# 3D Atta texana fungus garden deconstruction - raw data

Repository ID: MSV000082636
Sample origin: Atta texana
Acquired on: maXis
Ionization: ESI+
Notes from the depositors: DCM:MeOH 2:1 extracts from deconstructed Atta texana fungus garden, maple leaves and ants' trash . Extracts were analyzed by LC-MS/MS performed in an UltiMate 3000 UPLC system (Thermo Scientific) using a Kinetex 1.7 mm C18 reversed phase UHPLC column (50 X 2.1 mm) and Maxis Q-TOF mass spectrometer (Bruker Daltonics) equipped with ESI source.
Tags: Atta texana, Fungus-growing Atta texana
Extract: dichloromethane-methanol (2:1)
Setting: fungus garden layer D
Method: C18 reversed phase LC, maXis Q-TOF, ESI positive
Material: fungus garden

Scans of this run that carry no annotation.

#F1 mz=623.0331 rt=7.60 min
{289.944, 6} / {290.925, 6} / {291.940, 4} / {309.948, 4} / {331.953, 12} /
{333.945, 5} / {351.959, 9} / {353.954, 7} / {373.962, 5} / {393.969, 21} /
{413.977, 14} / {415.970, 16} / {455.986, 22} / {457.984, 7} / {475.993, 25} /
{477.989, 39} / {478.989, 4} / {536.242, 8} / {537.244, 4} / {540.006, 99} /
{541.008, 11} / {558.015, 32} / {623.032, 100}

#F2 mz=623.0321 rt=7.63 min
{287.948, 4} / {289.942, 6} / {290.928, 4} / {311.948, 4} / {329.959, 4} /
{331.951, 11} / {351.960, 7} / {373.966, 5} / {393.969, 19} / {395.965, 5} /
{413.974, 15} / {415.972, 11} / {455.985, 17} / {457.981, 5} / {475.992, 21} /
{477.987, 35} / {478.993, 5} / {540.005, 89} / {541.009, 10} / {558.017, 33} /
{559.020, 5} / {623.032, 100}

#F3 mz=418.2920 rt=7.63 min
{113.022, 8} / {120.086, 6} / {132.086, 6} / {133.098, 8} / {135.110, 8} /
{137.126, 6} / {145.101, 8} / {149.142, 6} / {151.107, 12} / {162.137, 6} /
{165.089, 6} / {169.066, 7} / {176.102, 6} / {187.142, 7} / {199.107, 6} /
{199.142, 8} / {201.164, 6} / {213.123, 6} / {229.192, 11} / {265.193, 6} /
{277.223, 5} / {281.044, 6} / {306.173, 10} / {307.162, 5} / {401.332, 7} /
{416.278, 6} / {416.320, 6} / {418.291, 100}

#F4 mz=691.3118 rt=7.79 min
{165.096, 1} / {181.115, 1} / {189.163, 2} / {191.175, 1} / {217.120, 1} /
{379.220, 1} / {411.371, 1} / {433.237, 2} / {447.214, 2} / {459.225, 2} /
{492.251, 2} / {503.245, 2} / {532.235, 2} / {533.258, 3} / {534.253, 2} /
{575.264, 1} / {576.264, 1} / {592.267, 2} / {593.276, 16} / {594.282, 5} /
{631.291, 15} / {632.290, 7} / {633.295, 3} / {659.291, 1} / {675.325, 1} /
{689.309, 2} / {689.455, 3} / {691.311, 100}

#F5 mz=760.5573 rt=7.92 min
{95.083, 15} / {105.068, 12} / {126.088, 23} / {138.088, 100} / {145.100, 14} /
{147.114, 12} / {156.100, 18} / {184.070, 60} / {233.223, 15} / {245.224, 13} /
{257.226, 21} / {261.219, 19} / {272.255, 58} / {273.218, 33} / {274.249, 29} /
{275.234, 27} / {278.246, 31} / {290.245, 55} / {291.252, 21} / {292.242, 13} /
{292.257, 12} / {299.057, 12} / {308.256, 26} / {314.265, 12} / {359.023, 12} /
{504.472, 12} / {562.482, 14} / {580.491, 15}

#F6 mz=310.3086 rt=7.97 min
{95.080, 16} / {97.097, 10} / {101.050, 5} / {109.063, 7} / {109.097, 8} /
{111.076, 5} / {121.096, 6} / {122.102, 6} / {128.109, 12} / {128.140, 5} /
{135.116, 10} / {137.095, 8} / {137.130, 12} / {147.118, 11} / {151.109, 8} /
{151.143, 6} / {155.143, 5} / {157.110, 6} / {165.160, 5} / {167.141, 5} /
{170.155, 5} / {173.070, 6} / {175.104, 6} / {193.185, 4} / {226.208, 5} /
{263.282, 6} / {272.262, 5} / {310.308, 100}

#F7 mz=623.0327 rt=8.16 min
{269.933, 4} / {287.945, 5} / {289.941, 9} / {291.937, 4} / {331.952, 11} /
{351.958, 8} / {353.953, 5} / {373.963, 4} / {393.968, 21} / {413.975, 13} /
{414.963, 4} / {415.971, 17} / {455.986, 19} / {457.981, 6} / {475.992, 21} /
{477.988, 38} / {478.982, 5} / {540.006, 97} / {541.007, 11} / {558.015, 30} /
{559.019, 5} / {623.031, 100}

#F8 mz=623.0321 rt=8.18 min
{287.947, 4} / {289.941, 6} / {291.937, 4} / {331.952, 12} / {333.949, 4} /
{351.960, 7} / {353.953, 5} / {393.969, 22} / {395.965, 5} / {413.976, 12} /
{415.972, 14} / {455.986, 16} / {457.982, 6} / {475.993, 24} / {477.988, 37} /
{540.006, 100} / {541.009, 11} / {558.017, 30} / {559.021, 4} / {623.032, 94}

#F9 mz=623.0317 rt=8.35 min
{269.936, 4} / {289.940, 8} / {309.951, 5} / {329.955, 5} / {331.951, 10} /
{351.960, 8} / {353.953, 5} / {373.967, 5} / {393.968, 24} / {395.968, 4} /
{413.974, 16} / {415.971, 13} / {455.987, 19} / {457.984, 5} / {475.992, 24} /
{477.988, 39} / {478.991, 5} / {540.005, 100} / {541.008, 14} / {558.017, 33} /
{559.021, 4} / {561.285, 27} / {562.288, 11} / {621.307, 90} / {623.032, 99}

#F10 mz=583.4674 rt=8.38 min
{109.097, 7} / {121.101, 13} / {132.097, 7} / {163.110, 7} / {164.110, 6} /
{167.105, 8} / {189.159, 12} / {190.116, 17} / {191.098, 8} / {197.043, 7} /
{205.195, 6} / {209.111, 13} / {210.109, 6} / {213.159, 7} / {236.127, 100} /
{237.128, 13} / {238.105, 53} / {254.136, 39} / {256.116, 11} / {285.182, 8} /
{299.244, 6} / {368.240, 6} / {393.336, 8} / {398.355, 8} / {415.352, 7} /
{457.368, 8} / {459.374, 8} / {580.404, 8}

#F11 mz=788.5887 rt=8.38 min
{119.082, 11} / {126.090, 23} / {131.084, 13} / {133.100, 12} / {138.089, 90} /
{145.098, 14} / {156.100, 28} / {184.071, 68} / {245.224, 13} / {257.224, 38} /
{261.220, 13} / {273.218, 28} / {274.247, 32} / {275.235, 33} / {278.245, 24} /
{282.276, 15} / {290.246, 64} / {291.231, 20} / {292.259, 26} / {300.287, 100} /
{301.289, 24} / {308.257, 44} / {438.356, 14} / {464.371, 18} / {556.507, 14} /
{590.510, 18} / {608.519, 24} / {609.529, 12}

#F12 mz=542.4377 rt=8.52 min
{97.061, 6} / {112.072, 6} / {123.041, 5} / {128.068, 14} / {133.099, 4} /
{140.068, 94} / {141.052, 11} / {141.070, 5} / {158.079, 100} / {159.078, 6} /
{176.089, 56} / {177.092, 4} / {506.420, 9} / {507.430, 4} / {524.430, 37} /
{525.431, 15} / {542.439, 54}

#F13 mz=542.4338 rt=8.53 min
{95.047, 7} / {97.062, 7} / {98.058, 8} / {112.072, 7} / {123.043, 10} /
{128.066, 10} / {140.068, 88} / {141.054, 12} / {158.079, 100} / {159.081, 11} /
{168.067, 5} / {176.089, 56} / {177.088, 5} / {186.074, 5} / {191.176, 5} /
{378.372, 4} / {506.418, 11} / {524.430, 24} / {525.431, 10} / {542.440, 45}

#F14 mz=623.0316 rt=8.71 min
{289.941, 6} / {329.958, 4} / {331.953, 11} / {351.959, 8} / {353.955, 6} /
{393.970, 23} / {413.976, 16} / {415.972, 17} / {455.986, 20} / {457.984, 6} /
{475.993, 19} / {477.988, 37} / {478.989, 4} / {540.006, 100} / {541.009, 10} /
{558.016, 30} / {559.018, 4} / {623.032, 92}

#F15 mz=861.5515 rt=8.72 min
{163.109, 10} / {219.171, 7} / {267.122, 6} / {415.173, 100} / {416.178, 24} /
{417.178, 4} / {471.237, 79} / {472.240, 21} / {473.243, 5} / {527.300, 88} /
{528.304, 24} / {529.306, 4} / {563.230, 16} / {564.230, 5} / {581.241, 12} /
{582.242, 6} / {583.364, 5} / {619.293, 14} / {620.293, 5} / {637.292, 4} /
{675.352, 10} / {676.359, 6} / {731.417, 9} / {732.421, 5}

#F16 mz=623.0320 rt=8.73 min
{289.943, 6} / {291.936, 6} / {329.955, 6} / {331.952, 12} / {333.947, 5} /
{351.958, 9} / {353.953, 5} / {373.962, 4} / {393.970, 23} / {395.965, 4} /
{413.975, 16} / {415.972, 15} / {455.986, 22} / {457.981, 9} / {475.993, 25} /
{477.988, 41} / {478.985, 4} / {540.005, 100} / {541.006, 13} / {558.017, 39} /
{559.014, 5} / {623.031, 99}

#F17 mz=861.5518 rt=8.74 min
{107.044, 4} / {149.055, 9} / {267.122, 7} / {378.188, 5} / {415.172, 100} /
{416.180, 15} / {471.237, 64} / {472.239, 17} / {527.300, 58} / {528.308, 19} /
{563.225, 18} / {564.242, 7} / {581.236, 7} / {583.366, 4} / {619.274, 5} /
{620.296, 9} / {637.292, 4} / {675.353, 6} / {731.424, 9} / {800.526, 5} /
{859.584, 6} / {861.559, 11}

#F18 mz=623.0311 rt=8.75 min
{269.936, 4} / {287.946, 5} / {289.942, 8} / {329.958, 4} / {331.953, 11} /
{351.959, 9} / {353.957, 5} / {373.965, 5} / {393.969, 24} / {413.977, 15} /
{415.972, 14} / {455.986, 19} / {457.982, 6} / {475.992, 24} / {477.988, 39} /
{540.006, 100} / {541.009, 11} / {558.015, 33} / {623.031, 84}

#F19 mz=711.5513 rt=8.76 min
{121.097, 6} / {123.115, 6} / {175.107, 6} / {187.143, 5} / {189.161, 6} /
{201.161, 6} / {207.140, 5} / {210.074, 8} / {216.142, 7} / {234.146, 6} /
{244.133, 15} / {250.142, 5} / {251.090, 15} / {262.141, 15} / {272.128, 7} /
{281.139, 5} / {288.121, 10} / {290.135, 22} / {306.132, 10} / {308.149, 100} /
{309.150, 21} / {326.156, 10} / {364.209, 10} / {382.221, 11} / {403.110, 5} /
{417.128, 5} / {498.337, 6} / {610.465, 9}

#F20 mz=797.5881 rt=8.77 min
{132.096, 17} / {135.115, 17} / {159.099, 13} / {193.119, 15} / {199.149, 17} /
{205.092, 18} / {211.134, 13} / {251.090, 14} / {260.161, 19} / {288.158, 32} /
{289.141, 20} / {306.168, 15} / {308.146, 60} / {316.155, 18} / {332.149, 21} /
{334.163, 100} / {335.166, 30} / {335.261, 15} / {350.158, 21} / {352.173, 71} /
{353.176, 29} / {362.162, 17} / {389.208, 13} / {408.238, 20} / {519.294, 50} /
{533.247, 22} / {593.276, 26} / {795.536, 26}

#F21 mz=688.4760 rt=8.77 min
{165.092, 3} / {181.120, 2} / {216.135, 4} / {234.147, 4} / {244.132, 6} /
{251.091, 14} / {252.091, 4} / {262.140, 6} / {280.153, 3} / {288.125, 3} /
{290.136, 6} / {305.169, 6} / {308.147, 21} / {309.149, 6} / {310.153, 2} /
{404.200, 4} / {514.309, 2} / {516.327, 15} / {517.335, 5} / {572.389, 3} /
{574.335, 3} / {576.350, 7} / {577.352, 3} / {628.455, 21} / {629.460, 6} /
{630.463, 3} / {686.460, 9} / {688.475, 100}

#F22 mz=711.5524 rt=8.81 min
{109.097, 10} / {149.096, 7} / {210.078, 7} / {211.058, 6} / {216.137, 6} /
{228.084, 12} / {234.148, 7} / {244.134, 7} / {262.143, 13} / {264.119, 17} /
{272.128, 9} / {276.265, 19} / {280.151, 18} / {282.134, 6} / {288.124, 16} /
{289.128, 9} / {290.137, 18} / {308.146, 100} / {309.150, 14} / {318.144, 6} /
{326.156, 16} / {364.220, 11} / {368.205, 10} / {485.354, 6} / {498.343, 10} /
{610.473, 13} / {709.493, 9} / {711.552, 10}

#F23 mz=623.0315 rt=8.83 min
{262.104, 8} / {264.121, 8} / {269.935, 5} / {289.942, 7} / {290.927, 5} /
{291.938, 5} / {331.953, 11} / {333.949, 4} / {351.959, 7} / {352.943, 5} /
{373.962, 5} / {393.969, 23} / {395.966, 5} / {413.978, 16} / {415.972, 15} /
{455.986, 16} / {457.985, 7} / {475.995, 21} / {477.990, 36} / {540.005, 99} /
{541.010, 10} / {558.017, 30} / {559.021, 4} / {623.031, 100}

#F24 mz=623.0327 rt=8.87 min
{189.161, 14} / {217.157, 8} / {235.168, 4} / {264.122, 5} / {271.202, 6} /
{287.945, 4} / {289.938, 5} / {290.925, 4} / {291.938, 4} / {331.953, 12} /
{333.950, 5} / {351.958, 10} / {373.964, 4} / {393.969, 24} / {395.964, 5} /
{407.330, 5} / {413.976, 14} / {415.971, 18} / {455.985, 19} / {457.983, 6} /
{475.992, 21} / {477.988, 38} / {478.986, 5} / {540.006, 100} / {541.007, 10} /
{558.016, 36} / {559.020, 5} / {623.032, 96}

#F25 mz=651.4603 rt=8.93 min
{95.082, 6} / {135.114, 9} / {141.088, 4} / {149.130, 4} / {159.113, 6} /
{161.130, 5} / {167.065, 8} / {191.177, 11} / {205.117, 4} / {209.084, 5} /
{211.092, 100} / {212.096, 10} / {229.189, 5} / {233.152, 5} / {371.121, 5} /
{405.360, 4} / {409.373, 5} / {411.359, 8} / {445.340, 9} / {463.374, 4} /
{535.293, 5} / {538.335, 7} / {591.371, 9} / {633.446, 37} / {634.443, 16} /
{635.460, 5} / {648.474, 6} / {649.459, 11}

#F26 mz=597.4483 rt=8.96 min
{95.083, 1} / {177.085, 1} / {190.056, 1} / {203.066, 1} / {217.082, 1} /
{221.078, 1} / {270.120, 1} / {272.137, 1} / {409.348, 1} / {411.361, 15} /
{412.365, 5} / {443.348, 4} / {444.358, 1} / {469.362, 2} / {470.365, 1} /
{487.374, 6} / {488.382, 1} / {554.432, 1} / {555.439, 1} / {597.448, 100}

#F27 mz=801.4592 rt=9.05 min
{472.148, 6} / {492.175, 4} / {533.253, 50} / {534.257, 17} / {592.267, 41} /
{593.273, 100} / {594.277, 37} / {595.281, 10} / {801.459, 47}

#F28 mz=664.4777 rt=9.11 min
{105.064, 14} / {109.098, 15} / {133.102, 15} / {147.115, 22} / {149.133, 21} /
{161.129, 18} / {175.150, 33} / {189.160, 75} / {190.163, 17} / {191.179, 53} /
{192.181, 15} / {201.159, 15} / {203.177, 48} / {215.179, 24} / {217.193, 23} /
{231.206, 22} / {245.222, 16} / {260.123, 21} / {261.143, 15} / {262.138, 16} /
{380.202, 19} / {407.367, 30} / {408.366, 27} / {440.226, 22} / {552.355, 57} /
{553.357, 25} / {662.498, 40} / {664.476, 100}

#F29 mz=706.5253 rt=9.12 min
{177.091, 6} / {181.120, 35} / {189.158, 9} / {260.136, 9} / {278.136, 6} /
{280.150, 7} / {306.132, 30} / {317.172, 6} / {324.139, 17} / {326.155, 11} /
{334.130, 21} / {352.138, 14} / {370.153, 12} / {411.357, 7} / {418.255, 8} /
{421.346, 7} / {436.270, 10} / {437.343, 12} / {438.286, 11} / {439.359, 26} /
{446.256, 6} / {482.269, 24} / {483.277, 10} / {548.391, 7} / {576.393, 6} /
{594.404, 48} / {595.397, 17} / {706.526, 100}

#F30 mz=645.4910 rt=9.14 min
{177.086, 100} / {178.088, 10} / {193.118, 31} / {265.176, 19} / {309.201, 14} /
{310.203, 4} / {337.233, 19} / {469.346, 4}
